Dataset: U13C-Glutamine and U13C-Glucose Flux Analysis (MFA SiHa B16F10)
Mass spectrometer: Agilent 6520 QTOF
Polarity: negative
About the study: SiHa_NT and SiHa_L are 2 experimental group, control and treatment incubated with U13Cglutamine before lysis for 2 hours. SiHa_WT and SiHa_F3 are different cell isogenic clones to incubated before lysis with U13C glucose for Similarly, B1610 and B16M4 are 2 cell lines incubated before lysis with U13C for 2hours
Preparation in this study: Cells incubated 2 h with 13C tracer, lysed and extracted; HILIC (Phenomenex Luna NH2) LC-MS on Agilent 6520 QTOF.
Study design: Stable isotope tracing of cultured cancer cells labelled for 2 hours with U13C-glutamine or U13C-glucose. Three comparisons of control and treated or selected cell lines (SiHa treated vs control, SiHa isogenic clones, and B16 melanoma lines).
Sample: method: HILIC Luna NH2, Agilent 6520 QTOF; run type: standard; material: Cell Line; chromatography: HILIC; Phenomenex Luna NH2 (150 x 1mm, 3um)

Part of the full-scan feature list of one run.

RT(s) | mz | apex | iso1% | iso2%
148 | 403.307 | 2.1e3 | - | -
148 | 673.251 | 1.5e3 | 48 | -
148 | 249.038 | 1.4e3 | - | -
148 | 200.989 | 1.4e3 | - | -
148 | 612.354 | 1.3e3 | - | -
148 | 263.106 | 1.2e3 | - | -
148 | 593.362 | 1.1e3 | - | -
149 | 303.074 | 2.1e3 | - | -
149 | 187.974 | 1.9e3 | - | -
149 | 371.064 | 1.8e3 | - | -
149 | 553.194 | 1.7e3 | - | -
149 | 646.535 | 1.4e3 | 49 | -
149 | 360.120 | 1.2e3 | - | -
149 | 419.180 | 1.1e3 | - | -
150 | 351.097 | 1.7e3 | - | -
150 | 220.065 | 1.6e3 | - | -
150 | 587.322 | 1.5e3 | - | -
150 | 324.917 | 1.4e3 | - | -
150 | 334.940 | 1.3e3 | - | -
150 | 171.138 | 1.3e3 | - | -
150 | 365.113 | 9.6e2 | - | -
150 | 227.201 | 9.6e2 | - | -
151 | 940.001 | 2.3e3 | - | -
151 | 316.928 | 2.3e3 | - | -
151 | 727.993 | 1.8e3 | - | -
151 | 120.038 | 1.7e3 | - | -
151 | 1041.039 | 1.6e3 | - | -
151 | 779.515 | 1.6e3 | - | -
151 | 275.880 | 1.3e3 | - | -
151 | 384.886 | 1.3e3 | - | -
151 | 188.972 | 1.3e3 | - | -
151 | 196.905 | 1.2e3 | - | -
151 | 705.560 | 1.0e3 | 57 | -
151 | 256.237 | 9.9e2 | - | -
151 | 781.518 | 9.4e2 | - | -
152 | 257.080 | 2.1e3 | - | -
152 | 547.191 | 2.1e3 | 56 | -
152 | 466.131 | 2.0e3 | - | -
152 | 552.767 | 1.8e3 | - | -
152 | 482.959 | 1.8e3 | - | -
152 | 351.092 | 1.8e3 | - | -
152 | 433.139 | 1.7e3 | - | -
152 | 551.768 | 1.6e3 | - | -
152 | 143.108 | 1.4e3 | - | -
152 | 467.124 | 1.3e3 | - | -
152 | 603.067 | 1.3e3 | - | -
152 | 276.879 | 1.3e3 | - | -
152 | 121.031 | 1.2e3 | - | -
152 | 234.080 | 1.1e3 | - | -
152 | 178.984 | 9.5e2 | - | -
152 | 407.262 | 9.3e2 | - | -
153 | 265.148 | 2.1e3 | - | -
153 | 286.100 | 2.0e3 | - | -
153 | 256.960 | 2.0e3 | - | -
153 | 529.179 | 1.6e3 | - | -
153 | 486.967 | 1.6e3 | - | -
153 | 116.929 | 1.6e3 | - | -
153 | 237.092 | 1.1e3 | - | -
153 | 691.974 | 1.1e3 | - | -
153 | 1015.984 | 1.1e3 | - | -
153 | 269.246 | 1.0e3 | - | -
153 | 659.206 | 9.6e2 | - | -
153 | 1033.992 | 9.5e2 | - | -
153 | 452.820 | 9.5e2 | - | -
154 | 681.533 | 2.0e3 | - | -
154 | 195.033 | 1.3e3 | - | -
154 | 283.081 | 9.7e2 | - | -
155 | 451.159 | 1.9e3 | 31 | -
155 | 213.080 | 1.4e3 | - | -
155 | 635.204 | 1.1e3 | - | -
155 | 393.096 | 9.3e2 | - | -
156 | 426.360 | 1.5e3 | - | -
157 | 432.259 | 9.6e2 | - | -
159 | 357.121 | 1.3e3 | - | -
160 | 327.029 | 1.8e3 | - | -
160 | 519.108 | 1.3e3 | 37 | -
162 | 944.940 | 1.8e3 | - | -
162 | 349.079 | 1.3e3 | 36 | -
164 | 286.910 | 1.5e3 | - | -
164 | 235.179 | 1.0e3 | - | -
165 | 994.936 | 1.6e3 | - | -
166 | 194.905 | 1.5e3 | - | -
166 | 413.102 | 1.3e3 | - | -
166 | 894.941 | 1.1e3 | - | -
167 | 423.293 | 1.1e3 | - | -
169 | 335.901 | 9.4e2 | - | -
171 | 381.246 | 1.4e3 | - | -
171 | 393.291 | 1.0e3 | - | -
172 | 395.262 | 1.8e3 | - | -
172 | 212.078 | 1.1e3 | - | -
173 | 352.860 | 9.3e2 | - | -
174 | 291.097 | 1.4e3 | - | -
176 | 273.100 | 1.1e3 | - | -
176 | 277.121 | 9.7e2 | - | -
177 | 288.068 | 1.2e3 | - | -
177 | 345.010 | 9.9e2 | - | -
179 | 258.922 | 1.2e3 | - | -
179 | 263.102 | 9.4e2 | - | -
182 | 396.867 | 9.4e2 | - | -
183 | 286.912 | 1.7e3 | - | -
183 | 257.075 | 1.2e3 | - | -
183 | 304.064 | 9.5e2 | - | -
186 | 335.226 | 1.9e3 | - | -
186 | 423.228 | 1.7e3 | - | -
186 | 395.253 | 1.7e3 | - | -
186 | 262.075 | 9.8e2 | - | -
187 | 439.270 | 1.2e3 | - | -
188 | 235.182 | 1.2e3 | - | -
188 | 288.910 | 9.6e2 | - | -
189 | 351.219 | 1.8e3 | - | -
189 | 409.246 | 1.3e3 | - | -
189 | 425.256 | 1.2e3 | - | -
189 | 319.144 | 9.2e2 | - | -
190 | 321.210 | 2.1e3 | - | -
190 | 442.138 | 1.2e3 | - | -
190 | 194.057 | 1.2e3 | - | -
191 | 337.207 | 1.9e3 | - | -
191 | 345.091 | 1.6e3 | - | -
191 | 323.191 | 1.4e3 | - | -
191 | 276.101 | 1.3e3 | - | -
191 | 377.253 | 1.1e3 | - | -
191 | 171.139 | 1.0e3 | - | -
192 | 465.164 | 1.9e3 | - | -
192 | 284.268 | 1.1e3 | - | -
193 | 233.047 | 1.4e3 | - | -
193 | 397.226 | 1.1e3 | - | -
193 | 205.054 | 9.4e2 | - | -
194 | 286.103 | 1.6e3 | - | -
194 | 194.905 | 1.1e3 | - | -
194 | 250.142 | 1.0e3 | - | -
195 | 309.174 | 2.3e3 | 29 | -
195 | 390.311 | 1.1e3 | - | -
195 | 356.996 | 1.0e3 | - | -
196 | 389.309 | 2.3e3 | - | -
196 | 349.205 | 2.3e3 | 32 | -
196 | 353.202 | 1.8e3 | - | -
196 | 288.068 | 1.1e3 | - | -
196 | 212.079 | 9.4e2 | - | -
197 | 291.102 | 2.0e3 | - | -
197 | 256.234 | 9.7e2 | - | -
198 | 279.163 | 2.2e3 | - | -
199 | 290.063 | 1.5e3 | - | -
199 | 327.032 | 1.3e3 | - | -
199 | 276.096 | 1.1e3 | - | -
199 | 234.923 | 1.1e3 | - | -
199 | 257.075 | 9.2e2 | - | -
200 | 409.235 | 1.3e3 | - | -
200 | 283.069 | 1.0e3 | - | -
201 | 330.994 | 1.1e3 | - | -
201 | 262.071 | 9.7e2 | - | -
203 | 332.268 | 1.3e3 | - | -
204 | 234.078 | 1.1e3 | - | -
206 | 339.197 | 1.6e3 | - | -
208 | 291.101 | 2.1e3 | - | -
209 | 345.090 | 1.4e3 | - | -
209 | 352.860 | 9.6e2 | - | -
210 | 367.239 | 1.3e3 | - | -
210 | 273.097 | 1.1e3 | - | -
211 | 210.935 | 1.2e3 | - | -
212 | 327.026 | 1.1e3 | - | -
213 | 286.100 | 1.5e3 | - | -
214 | 443.135 | 1.8e3 | - | -
214 | 276.099 | 1.1e3 | - | -
216 | 468.995 | 2.0e3 | - | -
216 | 465.159 | 1.7e3 | - | -
216 | 263.105 | 1.0e3 | - | -
217 | 286.047 | 1.0e3 | - | -
217 | 212.077 | 9.4e2 | - | -
218 | 393.015 | 1.2e3 | - | -
218 | 235.183 | 9.9e2 | - | -
219 | 392.019 | 1.8e3 | - | -
219 | 312.987 | 1.5e3 | - | -
219 | 171.138 | 9.6e2 | - | -
220 | 233.045 | 1.2e3 | - | -
221 | 390.022 | 2.1e3 | - | -
221 | 393.291 | 9.9e2 | - | -
222 | 233.048 | 1.3e3 | - | -
222 | 349.078 | 1.1e3 | - | -
223 | 258.922 | 1.3e3 | - | -
223 | 262.071 | 1.1e3 | - | -
223 | 210.932 | 1.0e3 | - | -
223 | 263.100 | 1.0e3 | - | -
224 | 212.079 | 1.0e3 | - | -
224 | 330.997 | 9.9e2 | - | -
224 | 585.334 | 9.4e2 | - | -
225 | 120.037 | 1.6e3 | - | -
225 | 393.018 | 1.2e3 | - | -
226 | 332.269 | 1.2e3 | - | -
226 | 352.857 | 9.6e2 | - | -
227 | 157.124 | 1.8e3 | - | -
227 | 286.104 | 1.6e3 | - | -
228 | 261.055 | 1.4e3 | - | -
228 | 353.140 | 1.3e3 | - | -
228 | 235.180 | 1.0e3 | - | -
229 | 495.333 | 1.4e3 | 42 | -
231 | 101.025 | 1.8e3 | - | -
231 | 727.989 | 9.3e2 | - | -
232 | 339.328 | 1.1e3 | - | -
233 | 465.152 | 1.6e3 | - | -
233 | 290.061 | 1.5e3 | - | -
